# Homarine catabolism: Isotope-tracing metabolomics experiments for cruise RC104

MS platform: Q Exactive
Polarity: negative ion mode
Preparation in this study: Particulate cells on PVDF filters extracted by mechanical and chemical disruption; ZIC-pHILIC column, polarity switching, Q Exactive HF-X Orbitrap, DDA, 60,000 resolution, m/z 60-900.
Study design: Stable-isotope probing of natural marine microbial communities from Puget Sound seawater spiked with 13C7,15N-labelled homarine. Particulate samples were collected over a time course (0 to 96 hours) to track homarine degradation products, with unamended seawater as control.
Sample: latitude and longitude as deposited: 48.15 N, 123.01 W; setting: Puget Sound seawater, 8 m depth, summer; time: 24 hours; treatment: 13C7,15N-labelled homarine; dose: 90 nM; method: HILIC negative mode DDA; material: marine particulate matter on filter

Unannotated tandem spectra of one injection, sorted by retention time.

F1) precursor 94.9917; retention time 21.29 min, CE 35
76.969, 999
94.992, 541

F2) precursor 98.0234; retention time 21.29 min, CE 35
98.023, 999
70.029, 34
80.024, 30
66.009, 24
80.013, 22
73.088, 20
69.943, 19
58.963, 19
79.017, 16

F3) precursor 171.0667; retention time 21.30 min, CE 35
132.983, 999
74.993, 523
154.959, 249
90.970, 190
146.035, 115
132.056, 86
154.947, 69
65.013, 63
119.024, 60
91.029, 50

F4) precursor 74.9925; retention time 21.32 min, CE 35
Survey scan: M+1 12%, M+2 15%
74.993, 999

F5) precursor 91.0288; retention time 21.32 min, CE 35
91.029, 999
74.990, 307
50.002, 192
64.018, 44
72.983, 21

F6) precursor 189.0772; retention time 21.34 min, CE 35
164.939, 999
150.958, 390
90.970, 340
132.983, 195
148.051, 87
74.993, 85
149.046, 83
76.990, 75
164.046, 73
108.055, 71

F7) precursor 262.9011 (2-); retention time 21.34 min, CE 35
249.911, 999
258.928, 723
258.429, 585
236.922, 583
222.914, 567
74.993, 417
271.919, 355
250.411, 352
280.920, 259
223.932, 244

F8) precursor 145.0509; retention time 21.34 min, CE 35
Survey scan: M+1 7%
118.040, 999
145.051, 401
77.013, 93
65.013, 59
104.024, 40
119.024, 37
64.018, 37

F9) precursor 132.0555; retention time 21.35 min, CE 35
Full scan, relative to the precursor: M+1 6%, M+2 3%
91.029, 999
132.056, 987
67.029, 750
105.045, 327
81.045, 197
65.013, 158
74.993, 83
64.018, 63
58.029, 43
50.002, 41

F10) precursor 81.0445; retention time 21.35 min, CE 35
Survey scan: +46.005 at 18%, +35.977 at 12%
81.045, 999
65.013, 169
64.018, 49
63.945, 7
76.022, 7

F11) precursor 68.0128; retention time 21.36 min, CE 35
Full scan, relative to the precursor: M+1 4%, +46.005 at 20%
68.013, 999
50.002, 363
65.997, 29

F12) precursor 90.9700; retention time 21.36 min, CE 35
90.970, 999
74.989, 81
50.002, 72
59.966, 10
65.013, 8
63.914, 8
67.995, 8

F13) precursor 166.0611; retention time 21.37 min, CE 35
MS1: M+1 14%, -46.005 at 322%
79.956, 999
124.051, 215
97.040, 167
81.045, 163
82.040, 125
80.964, 102
74.993, 88
109.039, 82
123.055, 80
125.034, 76

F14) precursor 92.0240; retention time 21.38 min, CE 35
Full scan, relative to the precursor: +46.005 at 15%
65.013, 999
92.024, 593
50.002, 51

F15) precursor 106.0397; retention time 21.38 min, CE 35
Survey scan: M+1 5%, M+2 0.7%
106.040, 999
65.013, 139
64.018, 101
79.029, 9
102.922, 5

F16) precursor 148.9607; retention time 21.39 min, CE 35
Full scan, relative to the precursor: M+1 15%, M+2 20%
148.961, 999
74.993, 577
106.040, 35
75.993, 25

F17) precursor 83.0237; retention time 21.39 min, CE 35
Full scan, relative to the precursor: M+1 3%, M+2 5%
83.024, 999
65.013, 16
56.000, 6

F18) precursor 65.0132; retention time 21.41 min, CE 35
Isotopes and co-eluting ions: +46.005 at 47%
65.013, 999
64.005, 18

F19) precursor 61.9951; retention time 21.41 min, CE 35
61.987, 999
61.995, 507
60.992, 8

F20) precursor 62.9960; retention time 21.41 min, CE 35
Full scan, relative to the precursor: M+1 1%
62.996, 999

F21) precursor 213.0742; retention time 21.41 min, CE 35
213.078, 999
64.969, 211
149.115, 110
63.961, 100
147.100, 69
142.004, 45
141.001, 34
93.053, 34
92.049, 30
136.043, 26

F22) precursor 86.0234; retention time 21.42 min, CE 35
86.023, 999
69.968, 41
73.064, 39
56.063, 34

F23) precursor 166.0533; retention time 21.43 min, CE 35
166.054, 999
79.956, 487
124.051, 199
97.040, 113
82.040, 92
81.045, 91
139.051, 75
74.993, 45
83.024, 43
109.040, 41

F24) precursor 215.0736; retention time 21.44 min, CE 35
215.074, 999
148.961, 319
66.965, 239
149.115, 136
65.957, 104
147.100, 82
174.940, 69
144.008, 45
192.951, 41
144.000, 40

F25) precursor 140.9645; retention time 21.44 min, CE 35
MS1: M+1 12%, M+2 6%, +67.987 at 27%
74.993, 999
63.961, 62

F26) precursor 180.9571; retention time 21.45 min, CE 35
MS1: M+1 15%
74.993, 999
140.965, 461
158.975, 142
180.957, 40
75.993, 34

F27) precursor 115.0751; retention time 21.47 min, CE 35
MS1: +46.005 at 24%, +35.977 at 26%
115.075, 999
74.993, 551
73.040, 287
71.049, 168
71.013, 122
89.013, 100
59.013, 78
58.028, 63
69.969, 53
97.930, 53

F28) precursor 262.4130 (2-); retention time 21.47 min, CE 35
249.911, 999
258.430, 729
258.929, 675
262.413, 590
74.993, 522
222.914, 472
257.929, 454
236.922, 443
271.420, 442
280.921, 314

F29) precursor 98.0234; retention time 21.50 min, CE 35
98.023, 999
66.009, 40
80.024, 37
70.029, 27
80.013, 19
68.024, 17
52.055, 14

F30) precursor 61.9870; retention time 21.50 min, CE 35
61.987, 999
61.995, 514
60.992, 10

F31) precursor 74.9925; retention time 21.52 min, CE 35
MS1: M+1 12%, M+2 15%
74.993, 999

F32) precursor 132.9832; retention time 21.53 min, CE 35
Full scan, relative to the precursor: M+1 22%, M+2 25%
132.983, 999
74.993, 89
106.040, 44
91.029, 39
65.013, 35
93.000, 34
67.029, 13
105.045, 12
82.040, 11
92.032, 11

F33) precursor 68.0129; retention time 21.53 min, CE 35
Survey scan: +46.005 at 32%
68.013, 999
50.002, 313
65.997, 31

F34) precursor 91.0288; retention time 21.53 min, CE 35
91.029, 999
74.990, 246
50.002, 231
64.018, 57

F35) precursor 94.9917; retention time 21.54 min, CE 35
76.969, 999
94.992, 525

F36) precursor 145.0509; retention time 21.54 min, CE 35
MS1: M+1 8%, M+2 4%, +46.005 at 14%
118.040, 999
145.051, 453
77.013, 95
65.013, 75
64.018, 41
104.024, 38

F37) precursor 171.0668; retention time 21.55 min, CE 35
132.983, 999
74.993, 501
154.959, 239
90.970, 195
132.056, 147
146.035, 112
119.024, 78
65.013, 75
154.947, 72
106.040, 53

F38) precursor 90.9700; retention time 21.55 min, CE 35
90.970, 999
74.989, 102
50.002, 63
65.013, 11
59.966, 11
64.018, 9
72.995, 9
72.969, 9
53.011, 8

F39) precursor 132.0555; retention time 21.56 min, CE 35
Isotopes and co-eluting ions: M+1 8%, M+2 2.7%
91.029, 999
132.056, 928
67.029, 611
105.045, 352
81.045, 173
65.013, 163
74.992, 93
64.018, 75
50.002, 39

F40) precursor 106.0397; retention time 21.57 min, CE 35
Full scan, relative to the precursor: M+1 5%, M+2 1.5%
106.040, 999
65.013, 163
64.018, 95
79.029, 8
61.988, 6

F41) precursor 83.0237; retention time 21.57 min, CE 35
83.024, 999
65.013, 20
68.000, 8
65.997, 7
56.000, 7

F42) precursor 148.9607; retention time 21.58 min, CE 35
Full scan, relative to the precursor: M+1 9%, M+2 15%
148.961, 999
74.993, 543
106.040, 42

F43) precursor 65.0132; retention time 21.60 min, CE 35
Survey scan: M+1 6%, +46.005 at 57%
65.013, 999
64.005, 20

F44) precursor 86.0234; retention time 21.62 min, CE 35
86.023, 999
67.014, 39
72.967, 36
69.927, 35

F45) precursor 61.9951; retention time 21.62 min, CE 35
61.987, 999
61.995, 525
60.992, 9

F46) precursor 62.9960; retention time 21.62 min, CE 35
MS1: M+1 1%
62.996, 999

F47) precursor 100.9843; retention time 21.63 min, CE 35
58.029, 999
74.993, 931
56.995, 810
60.992, 432
84.911, 135
58.033, 135
53.059, 122

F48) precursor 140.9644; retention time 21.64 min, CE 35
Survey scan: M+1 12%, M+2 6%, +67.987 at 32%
74.993, 999
63.961, 54

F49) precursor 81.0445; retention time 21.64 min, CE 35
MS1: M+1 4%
81.045, 999
65.013, 169
64.018, 43
63.961, 8

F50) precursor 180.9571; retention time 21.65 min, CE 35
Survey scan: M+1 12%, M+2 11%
74.993, 999
140.965, 500
158.975, 153
180.957, 44
154.040, 43
82.040, 32

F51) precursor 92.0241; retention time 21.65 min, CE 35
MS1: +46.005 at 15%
65.013, 999
92.024, 586
50.002, 58

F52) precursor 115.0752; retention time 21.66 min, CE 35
115.075, 999
74.993, 617
73.039, 314
71.049, 205
89.013, 121
59.013, 71
69.893, 58
71.013, 56
72.964, 53
65.013, 43

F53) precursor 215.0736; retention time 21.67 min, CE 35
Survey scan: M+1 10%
215.074, 999
66.965, 192
148.961, 160
149.116, 128
65.957, 107
147.100, 78
174.940, 48
144.000, 48
142.996, 33
93.053, 33

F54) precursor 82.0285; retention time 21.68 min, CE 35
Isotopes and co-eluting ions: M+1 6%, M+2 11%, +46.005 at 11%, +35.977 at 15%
82.029, 999
65.997, 99
64.018, 47
66.009, 40
55.018, 12

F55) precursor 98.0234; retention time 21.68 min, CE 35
98.023, 999
66.009, 55
70.029, 37
80.024, 34
80.013, 27
68.024, 19

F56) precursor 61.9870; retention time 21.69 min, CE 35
61.987, 999
61.995, 514
60.992, 8

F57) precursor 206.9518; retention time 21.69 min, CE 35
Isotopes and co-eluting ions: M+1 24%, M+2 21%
206.952, 999
132.983, 77
74.993, 15
188.941, 7

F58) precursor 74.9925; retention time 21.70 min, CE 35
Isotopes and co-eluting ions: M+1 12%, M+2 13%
74.993, 999

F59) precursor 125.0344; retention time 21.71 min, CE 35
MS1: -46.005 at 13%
125.034, 999
67.029, 964
65.997, 469
58.028, 272
83.023, 245
68.013, 228
76.081, 176
84.008, 172
98.988, 155
119.870, 151

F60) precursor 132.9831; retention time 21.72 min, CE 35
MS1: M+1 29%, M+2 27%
132.983, 999
74.993, 85
91.029, 56
65.013, 52
106.040, 49
93.000, 43
92.032, 15
82.040, 15
67.029, 13
92.024, 12

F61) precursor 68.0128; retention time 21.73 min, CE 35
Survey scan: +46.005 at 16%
68.013, 999
50.002, 359
65.997, 34

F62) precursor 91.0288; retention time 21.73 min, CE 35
91.029, 999
74.990, 254
50.002, 186
64.018, 44
59.966, 36
72.899, 27
72.896, 24
64.005, 22
65.013, 21
69.896, 21

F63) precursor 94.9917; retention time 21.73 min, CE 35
76.969, 999
94.992, 519
68.013, 37

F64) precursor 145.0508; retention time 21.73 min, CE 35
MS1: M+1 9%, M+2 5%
118.040, 999
145.051, 564
65.013, 90
77.013, 87
64.018, 62
91.029, 44

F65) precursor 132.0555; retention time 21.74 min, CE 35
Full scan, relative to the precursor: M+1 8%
91.029, 999
132.056, 894
67.029, 606
105.045, 300
81.045, 208
65.013, 156
74.993, 82
64.018, 61
50.002, 36

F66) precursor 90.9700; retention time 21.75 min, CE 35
90.970, 999
50.002, 132
74.990, 94
64.018, 27
65.013, 11
64.005, 11
83.105, 9
60.901, 8

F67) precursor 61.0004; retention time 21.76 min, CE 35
60.992, 999

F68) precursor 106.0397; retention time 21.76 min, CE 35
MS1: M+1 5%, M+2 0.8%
106.040, 999
65.013, 154
64.018, 114
79.029, 10

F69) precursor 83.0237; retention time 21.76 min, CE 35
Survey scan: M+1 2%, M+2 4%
83.024, 999
65.013, 20
68.000, 9
65.997, 7
56.000, 6

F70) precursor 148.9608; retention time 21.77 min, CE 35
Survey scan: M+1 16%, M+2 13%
148.961, 999
74.993, 539
106.040, 73
122.035, 21
65.997, 17

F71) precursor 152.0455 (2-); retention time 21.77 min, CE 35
152.046, 999
81.045, 798
110.035, 747
109.040, 686
125.034, 659
134.035, 457
110.024, 422
111.019, 394
67.029, 388
82.029, 348

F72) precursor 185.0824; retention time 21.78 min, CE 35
160.051, 999
133.040, 380
74.993, 330
65.013, 262
121.051, 234
65.997, 195
118.040, 192
91.029, 182
132.056, 164
145.051, 164

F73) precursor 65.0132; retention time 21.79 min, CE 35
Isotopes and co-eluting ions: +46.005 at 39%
65.013, 999
64.005, 24

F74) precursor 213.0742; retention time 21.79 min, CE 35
213.078, 999
64.969, 205
149.115, 113
63.961, 100
147.100, 74
142.004, 48
93.053, 33
141.001, 32
92.049, 30
136.043, 27

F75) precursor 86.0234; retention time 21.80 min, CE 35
86.024, 999
72.977, 41
52.046, 31
56.946, 30

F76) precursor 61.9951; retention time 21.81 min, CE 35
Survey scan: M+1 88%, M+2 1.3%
61.987, 999
61.995, 509
60.992, 6

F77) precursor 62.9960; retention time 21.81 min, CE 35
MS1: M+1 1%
62.996, 999

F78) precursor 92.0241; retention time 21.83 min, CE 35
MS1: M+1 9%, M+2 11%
65.013, 999
92.024, 603
50.002, 55

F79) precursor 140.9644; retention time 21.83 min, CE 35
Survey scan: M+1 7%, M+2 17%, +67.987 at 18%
74.993, 999
63.961, 62
99.055, 31

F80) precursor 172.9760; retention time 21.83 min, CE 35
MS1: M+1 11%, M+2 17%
132.983, 999
172.976, 833
74.993, 448
154.959, 224
90.970, 164
132.056, 134
146.035, 120
65.013, 98
119.024, 86
154.947, 60

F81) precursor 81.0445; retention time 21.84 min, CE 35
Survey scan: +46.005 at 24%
81.045, 999
65.013, 162
64.018, 45

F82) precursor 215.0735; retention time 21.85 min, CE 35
215.074, 999
148.961, 217
66.965, 204
149.116, 126
65.957, 110
147.100, 77
144.000, 52
174.940, 45
93.053, 42
192.951, 37

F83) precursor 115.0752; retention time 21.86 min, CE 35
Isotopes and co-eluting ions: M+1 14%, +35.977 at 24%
115.075, 999
74.993, 483
73.039, 406
71.049, 243
89.013, 146
71.013, 95
65.013, 90
59.013, 82
58.029, 76
63.930, 48

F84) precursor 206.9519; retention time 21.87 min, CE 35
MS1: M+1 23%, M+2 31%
206.952, 999
132.983, 72
74.993, 15
188.941, 5

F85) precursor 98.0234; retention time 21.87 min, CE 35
98.024, 999
66.008, 40
70.029, 36
80.024, 30
80.013, 18
68.013, 15
75.102, 14
94.987, 12

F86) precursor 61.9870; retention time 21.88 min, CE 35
61.987, 999
61.995, 505
60.992, 9

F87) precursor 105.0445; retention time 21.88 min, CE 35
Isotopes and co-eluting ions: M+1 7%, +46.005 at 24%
105.045, 999
64.018, 264
65.013, 44
78.034, 33

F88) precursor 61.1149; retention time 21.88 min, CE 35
60.992, 999

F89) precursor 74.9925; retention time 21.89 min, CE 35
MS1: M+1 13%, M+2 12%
74.993, 999

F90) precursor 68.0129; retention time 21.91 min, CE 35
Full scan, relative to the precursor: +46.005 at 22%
68.013, 999
50.002, 370
65.997, 31

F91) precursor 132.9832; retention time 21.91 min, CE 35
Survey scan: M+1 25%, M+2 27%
132.983, 999
74.993, 97
91.029, 63
106.040, 56
65.013, 53
93.000, 41
92.032, 18
82.040, 15
74.990, 12
64.018, 12

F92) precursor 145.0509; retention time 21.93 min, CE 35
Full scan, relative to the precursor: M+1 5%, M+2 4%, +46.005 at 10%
118.040, 999
145.051, 415
77.013, 126
65.013, 62
104.024, 45
64.018, 34
90.008, 30

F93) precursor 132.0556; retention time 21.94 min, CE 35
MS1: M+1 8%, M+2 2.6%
91.029, 999
132.056, 841
67.029, 579
105.045, 302
81.045, 203
65.013, 132
74.993, 73
64.018, 61
50.002, 40
77.013, 38

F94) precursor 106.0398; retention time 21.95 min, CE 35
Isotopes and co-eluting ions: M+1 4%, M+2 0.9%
106.040, 999
65.013, 151
64.018, 111
79.029, 8

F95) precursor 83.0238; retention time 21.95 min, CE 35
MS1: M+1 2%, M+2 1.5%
83.024, 999
65.013, 22
68.000, 8
65.997, 6

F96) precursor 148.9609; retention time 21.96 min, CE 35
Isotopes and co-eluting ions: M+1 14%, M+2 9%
148.961, 999
74.993, 569
106.040, 56
65.997, 18

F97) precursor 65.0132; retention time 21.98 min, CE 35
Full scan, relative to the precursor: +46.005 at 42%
65.013, 999
64.005, 28

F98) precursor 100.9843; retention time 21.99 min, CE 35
58.029, 999
56.995, 847
74.993, 796
60.992, 388
57.033, 259
95.092, 165
72.044, 138
73.051, 126

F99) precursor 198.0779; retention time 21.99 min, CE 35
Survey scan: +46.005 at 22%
171.067, 999
172.976, 685
132.983, 665
74.993, 547
157.051, 500
198.078, 495
106.040, 345
65.013, 342
156.056, 337
80.916, 320

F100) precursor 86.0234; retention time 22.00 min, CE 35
86.023, 999
68.013, 36
72.989, 32
58.029, 30
73.080, 28
